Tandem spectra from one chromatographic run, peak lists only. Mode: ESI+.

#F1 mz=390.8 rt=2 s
112.3 5
148.9 100
166.7 58
259.2 5
260.4 19
278.0 6
278.7 84

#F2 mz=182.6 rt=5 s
126.7 11
153.9 4
154.6 100
182.6 10

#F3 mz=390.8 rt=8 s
112.6 4
148.8 100
166.6 51
259.6 5
260.4 19
278.6 75

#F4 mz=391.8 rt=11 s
112.7 7
148.9 92
149.9 5
166.7 43
167.7 2
258.5 3
259.7 10
260.5 31
278.6 100
279.7 3

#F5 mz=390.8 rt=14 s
112.4 3
148.9 100
166.7 55
260.3 18
277.7 2
278.6 84

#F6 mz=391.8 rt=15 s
112.4 5
148.9 99
166.7 47
167.6 2
260.2 44
278.6 100
279.6 11

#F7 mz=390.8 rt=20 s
112.4 4
148.9 100
166.1 3
166.7 58
259.5 8
260.5 17
277.9 4
278.7 96

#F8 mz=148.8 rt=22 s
72.5 14
92.7 12
107.0 11
120.7 11
148.8 100

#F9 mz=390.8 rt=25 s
112.6 7
148.8 100
166.6 46
259.8 6
260.4 10
277.0 2
278.6 68

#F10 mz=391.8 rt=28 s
112.6 3
148.9 100
149.9 3
166.7 50
167.5 2
260.4 32
261.5 3
278.6 96
279.6 2

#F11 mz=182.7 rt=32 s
98.6 4
104.7 2
126.7 10
154.7 100
164.7 3
182.8 15

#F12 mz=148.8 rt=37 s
106.4 27
120.6 11
130.6 27
133.1 8
147.2 9
148.9 100

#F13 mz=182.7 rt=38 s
104.8 2
126.7 15
154.7 100
164.8 3
182.8 16

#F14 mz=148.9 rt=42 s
58.9 6
115.0 13
115.7 5
130.8 7
148.8 100

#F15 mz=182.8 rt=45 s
126.7 11
154.6 100
164.8 4
182.8 21

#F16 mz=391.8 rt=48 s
112.6 7
148.9 100
149.8 3
165.9 2
166.7 44
258.4 3
259.8 12
260.5 22
277.7 4
278.6 97
279.8 4

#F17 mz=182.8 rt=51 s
126.5 14
154.7 100
164.8 3
182.6 23

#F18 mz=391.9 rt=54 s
112.6 4
148.8 100
149.9 5
166.6 42
167.7 4
259.2 7
260.4 48
277.6 7
278.6 89
279.7 6

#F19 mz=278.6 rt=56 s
110.8 14
148.7 39
149.9 3
166.7 27
203.9 12
204.5 100
222.4 5

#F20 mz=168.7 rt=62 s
94.8 15
95.4 8
98.7 12
106.8 19
108.3 8
112.5 7
121.0 9
122.9 26
132.9 2
150.7 100
168.4 20
169.0 33

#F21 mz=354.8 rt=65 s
266.9 23
284.6 59
302.4 2
354.8 100

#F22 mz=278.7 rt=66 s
122.8 5
148.8 42
150.9 14
165.8 2
166.8 6
204.5 100
278.7 6

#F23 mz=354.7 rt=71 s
266.3 37
266.9 3
268.9 15
284.0 3
284.6 100
354.7 100

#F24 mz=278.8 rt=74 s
134.5 17
148.8 23
166.8 8
184.9 2
204.7 100
222.6 14
261.2 5

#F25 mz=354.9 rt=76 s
266.9 20
268.8 4
284.6 82
354.7 100

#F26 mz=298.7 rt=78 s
137.8 25
256.7 48
280.8 13
281.7 100
282.9 54

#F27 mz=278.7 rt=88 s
148.7 30
166.6 86
203.6 5
204.6 100
222.6 7
242.9 5

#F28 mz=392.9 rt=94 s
111.7 2
112.7 5
144.6 3
148.8 100
149.8 54
150.7 2
165.5 3
166.6 20
167.5 15
257.6 5
259.4 6
260.5 28
261.6 28
278.0 5
279.1 46
279.9 65
280.7 9

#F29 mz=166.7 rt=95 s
92.5 71
104.7 46
106.2 78
106.9 24
108.5 9
120.9 45
125.1 14
148.5 100
149.7 15
166.7 90

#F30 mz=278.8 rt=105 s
86.5 7
148.8 12
166.7 9
204.5 100
250.9 19
259.2 10

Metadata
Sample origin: Pseudomonas aeruginosa
MS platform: LCQ Advantage
Sample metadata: treatment: untreated; strain: PA14
Dataset: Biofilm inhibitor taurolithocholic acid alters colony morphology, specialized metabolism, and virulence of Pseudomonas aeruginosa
